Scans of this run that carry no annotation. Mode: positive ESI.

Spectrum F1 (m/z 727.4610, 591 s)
(727.4576, 100%)
(727.5660, 4%)
(727.6182, 4%)

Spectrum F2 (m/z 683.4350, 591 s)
(683.4315, 100%)
(683.5310, 4%)
(683.5777, 4%)

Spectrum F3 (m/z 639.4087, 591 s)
(639.4057, 100%)

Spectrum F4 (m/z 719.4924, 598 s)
(719.4891, 100%)
(719.6021, 3%)
(719.6472, 3%)

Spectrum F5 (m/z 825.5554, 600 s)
(825.5504, 100%)
(825.6876, 3%)
(825.7438, 3%)

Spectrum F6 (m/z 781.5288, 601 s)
(781.5257, 100%)
(781.6486, 4%)
(781.7043, 4%)

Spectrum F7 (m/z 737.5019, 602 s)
(737.4990, 100%)
(737.6147, 3%)
(737.6624, 3%)

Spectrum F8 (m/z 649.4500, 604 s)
(649.4474, 100%)

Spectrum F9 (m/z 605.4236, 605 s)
(605.4213, 100%)

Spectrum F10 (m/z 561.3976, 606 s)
(561.3952, 100%)

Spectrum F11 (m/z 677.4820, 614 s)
(677.4785, 100%)
(677.5764, 3%)
(677.6221, 3%)

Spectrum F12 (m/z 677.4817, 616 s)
(677.4787, 100%)
(677.5767, 3%)
(677.6223, 3%)

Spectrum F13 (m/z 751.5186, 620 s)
(751.5145, 100%)
(751.6317, 3%)
(751.6833, 4%)

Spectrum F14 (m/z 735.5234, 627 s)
(735.5197, 100%)

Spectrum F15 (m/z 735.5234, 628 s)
(735.5202, 100%)
(735.6310, 3%)
(735.6826, 3%)

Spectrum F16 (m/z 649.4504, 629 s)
(649.4476, 100%)

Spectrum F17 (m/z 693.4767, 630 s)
(693.4739, 100%)

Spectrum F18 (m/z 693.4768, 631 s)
(693.4731, 100%)

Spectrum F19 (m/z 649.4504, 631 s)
(649.4464, 100%)

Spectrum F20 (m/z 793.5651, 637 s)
(793.5607, 100%)
(793.7441, 3%)

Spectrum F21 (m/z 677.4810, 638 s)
(677.4776, 100%)

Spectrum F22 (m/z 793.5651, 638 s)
(793.5610, 100%)
(793.6841, 4%)
(793.7442, 4%)

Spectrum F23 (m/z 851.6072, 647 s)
(851.6036, 100%)
(851.7407, 4%)
(851.8074, 4%)

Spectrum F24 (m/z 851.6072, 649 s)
(851.6030, 100%)
(851.7404, 4%)
(851.8065, 4%)

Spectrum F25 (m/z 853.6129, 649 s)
(851.6033, 100%)
(851.7423, 3%)
(851.8074, 4%)
(853.6091, 55%)

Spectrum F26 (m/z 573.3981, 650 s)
(573.3953, 100%)

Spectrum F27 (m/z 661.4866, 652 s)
(661.4843, 100%)
(661.5789, 3%)
(661.6234, 3%)

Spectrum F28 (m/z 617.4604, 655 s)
(617.4573, 100%)

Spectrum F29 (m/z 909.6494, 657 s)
(909.6454, 100%)
(909.7969, 4%)
(909.8707, 4%)

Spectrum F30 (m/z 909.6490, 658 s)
(909.6454, 100%)
(909.7984, 3%)
(909.8702, 3%)

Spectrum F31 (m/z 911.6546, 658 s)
(909.6451, 100%)
(909.8707, 3%)
(911.6512, 53%)

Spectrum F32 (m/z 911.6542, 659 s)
(909.6447, 100%)
(909.7966, 5%)
(909.8699, 4%)
(911.6506, 55%)

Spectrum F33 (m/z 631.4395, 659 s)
(631.4360, 100%)
(631.5638, 3%)

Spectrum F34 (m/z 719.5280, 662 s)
(719.5247, 100%)

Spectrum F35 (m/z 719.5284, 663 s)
(719.5256, 100%)
(719.6371, 3%)
(719.6827, 3%)

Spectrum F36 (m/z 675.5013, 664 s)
(675.4987, 100%)
(675.6425, 3%)

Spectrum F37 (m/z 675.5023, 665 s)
(675.4990, 100%)

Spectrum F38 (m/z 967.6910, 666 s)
(967.6863, 100%)
(967.8569, 4%)
(967.9324, 4%)

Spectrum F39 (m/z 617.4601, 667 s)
(615.4425, 1%)
(617.4578, 100%)

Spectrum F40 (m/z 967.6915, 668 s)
(967.6869, 100%)
(967.8628, 3%)
(967.9327, 3%)

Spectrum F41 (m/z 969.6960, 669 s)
(967.6865, 100%)
(967.8555, 4%)
(967.9326, 4%)
(969.6919, 52%)

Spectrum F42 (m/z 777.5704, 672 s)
(777.5667, 100%)

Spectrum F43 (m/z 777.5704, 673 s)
(777.5670, 100%)
(777.6888, 3%)
(777.7432, 3%)

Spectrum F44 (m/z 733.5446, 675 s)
(733.5414, 100%)

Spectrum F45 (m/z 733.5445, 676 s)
(733.5406, 100%)

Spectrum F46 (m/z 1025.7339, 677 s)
(1025.7279, 100%)
(1025.9115, 4%)

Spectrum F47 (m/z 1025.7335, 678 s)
(1025.7288, 100%)
(1025.9081, 5%)
(1025.9968, 4%)

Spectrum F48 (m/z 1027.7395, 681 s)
(1025.7280, 100%)
(1025.9069, 5%)
(1025.9957, 4%)
(1027.7336, 52%)

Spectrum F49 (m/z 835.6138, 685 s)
(57.9017, 1%)
(74.9591, 1%)
(88.9787, 1%)
(89.0195, 1%)
(99.9568, 1%)
(121.0408, 1%)
(200.0092, 1%)
(244.0781, 1%)
(393.0625, 1%)
(531.3737, 1%)
(538.7217, 1%)
(548.5975, 1%)
(575.3925, 1%)
(590.3939, 1%)
(623.6335, 1%)
(755.6000, 1%)
(835.6080, 100%)

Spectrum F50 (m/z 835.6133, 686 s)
(90.8884, 2%)
(154.1767, 1%)
(158.1045, 1%)
(158.9612, 1%)
(183.9232, 1%)
(324.1825, 2%)
(324.7300, 1%)
(346.3123, 1%)
(455.3360, 1%)
(500.5046, 1%)
(571.4841, 2%)
(601.5150, 2%)
(794.9181, 2%)
(835.6076, 100%)

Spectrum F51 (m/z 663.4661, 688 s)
(663.4631, 100%)
(663.5590, 3%)
(663.6016, 3%)

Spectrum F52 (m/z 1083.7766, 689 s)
(878.7845, 1%)
(1083.7693, 100%)

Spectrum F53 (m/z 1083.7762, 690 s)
(484.0221, 1%)
(812.6085, 1%)
(861.2368, 1%)
(1083.7699, 100%)

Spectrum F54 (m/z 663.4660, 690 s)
(663.4628, 100%)

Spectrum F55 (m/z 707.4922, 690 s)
(707.4895, 100%)

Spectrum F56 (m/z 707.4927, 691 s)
(707.4888, 100%)

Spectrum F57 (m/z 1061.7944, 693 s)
(85.8775, 56%)
(95.8586, 56%)
(105.1323, 58%)
(109.0125, 61%)
(114.9681, 55%)
(137.1742, 58%)
(225.0442, 57%)
(238.1642, 50%)
(244.1895, 66%)
(260.7524, 56%)
(575.3736, 99%)
(619.4481, 100%)
(698.8922, 58%)
(728.1482, 64%)
(923.9020, 70%)
(1027.9612, 60%)

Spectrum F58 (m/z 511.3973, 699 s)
(511.3953, 100%)

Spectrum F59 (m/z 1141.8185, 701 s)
(71.8925, 1%)
(96.0801, 1%)
(114.0437, 1%)
(149.9457, 1%)
(229.8499, 1%)
(358.3565, 1%)
(367.4387, 1%)
(501.3639, 1%)
(527.9667, 1%)
(531.3873, 1%)
(531.7838, 1%)
(563.5190, 1%)
(564.9271, 1%)
(572.8896, 1%)
(635.8282, 1%)
(1141.8110, 100%)

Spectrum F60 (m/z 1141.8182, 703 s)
(55.0686, 1%)
(67.9989, 1%)
(104.9614, 1%)
(161.8109, 1%)
(176.2114, 1%)
(281.8835, 1%)
(314.0394, 1%)
(344.9662, 1%)
(449.8308, 1%)
(453.0710, 1%)
(564.6656, 1%)
(606.9387, 1%)
(709.1776, 1%)
(764.3898, 1%)
(809.4394, 1%)
(834.3569, 1%)
(1141.8103, 100%)

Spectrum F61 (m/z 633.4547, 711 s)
(283.2619, 1%)
(633.4520, 100%)

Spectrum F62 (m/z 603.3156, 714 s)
(483.3642, 3%)
(484.3694, 1%)
(523.3504, 1%)
(603.3127, 100%)

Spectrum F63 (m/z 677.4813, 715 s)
(677.4785, 100%)
(677.5768, 3%)
(677.6223, 3%)

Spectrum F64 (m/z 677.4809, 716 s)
(677.4785, 100%)

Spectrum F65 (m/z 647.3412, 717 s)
(63.9354, 1%)
(92.0250, 1%)
(122.0260, 1%)
(125.9527, 1%)
(218.8528, 1%)
(220.9413, 1%)
(364.4384, 1%)
(421.7528, 1%)
(527.3876, 3%)
(545.3822, 1%)
(547.1699, 1%)
(547.2572, 1%)
(647.3388, 100%)

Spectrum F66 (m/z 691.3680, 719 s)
(71.9352, 1%)
(133.8926, 1%)
(185.0201, 1%)
(269.3107, 1%)
(271.9740, 1%)
(276.8014, 1%)
(283.2546, 1%)
(290.8361, 1%)
(294.2700, 1%)
(316.9431, 1%)
(521.3373, 1%)
(522.8571, 1%)
(542.8175, 1%)
(571.4131, 4%)
(589.3976, 2%)
(633.4778, 1%)
(640.1856, 1%)
(691.3595, 100%)

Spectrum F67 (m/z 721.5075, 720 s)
(721.5042, 100%)

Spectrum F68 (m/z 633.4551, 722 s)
(633.4523, 100%)
(633.5823, 3%)

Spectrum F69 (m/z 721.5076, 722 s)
(721.5037, 100%)
(721.6624, 3%)

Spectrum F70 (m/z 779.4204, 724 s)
(63.9600, 58%)
(66.0924, 98%)
(93.0093, 63%)
(102.9414, 60%)
(106.8847, 66%)
(106.8961, 60%)
(142.1414, 64%)
(187.1609, 62%)
(210.8808, 66%)
(325.2373, 67%)
(391.9477, 65%)
(404.4683, 64%)
(430.1816, 63%)
(438.9980, 63%)
(584.4350, 75%)
(682.6254, 70%)
(776.1336, 100%)

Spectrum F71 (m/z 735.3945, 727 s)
(87.9627, 73%)
(141.0561, 61%)
(150.8350, 70%)
(181.9315, 69%)
(182.1171, 57%)
(221.0280, 58%)
(255.0454, 63%)
(286.9386, 67%)
(301.8866, 68%)
(352.1411, 66%)
(380.4082, 61%)
(400.8308, 100%)
(409.4858, 69%)
(655.7678, 73%)

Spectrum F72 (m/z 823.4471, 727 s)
(89.8978, 34%)
(106.1150, 26%)
(149.1962, 27%)
(170.1226, 28%)
(245.1129, 27%)
(252.7484, 31%)
(252.9140, 30%)
(269.0710, 31%)
(276.3206, 26%)
(360.6671, 30%)
(401.4561, 31%)
(501.3835, 28%)
(507.6659, 32%)
(529.0060, 28%)
(589.4220, 41%)
(634.4066, 34%)
(769.2781, 33%)
(821.5582, 100%)

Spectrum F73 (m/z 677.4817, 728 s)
(677.3563, 4%)
(677.4781, 100%)

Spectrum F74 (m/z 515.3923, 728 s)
(515.3898, 100%)

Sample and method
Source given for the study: environmental samples
Acquired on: LTQ Orbitrap Elite
Material: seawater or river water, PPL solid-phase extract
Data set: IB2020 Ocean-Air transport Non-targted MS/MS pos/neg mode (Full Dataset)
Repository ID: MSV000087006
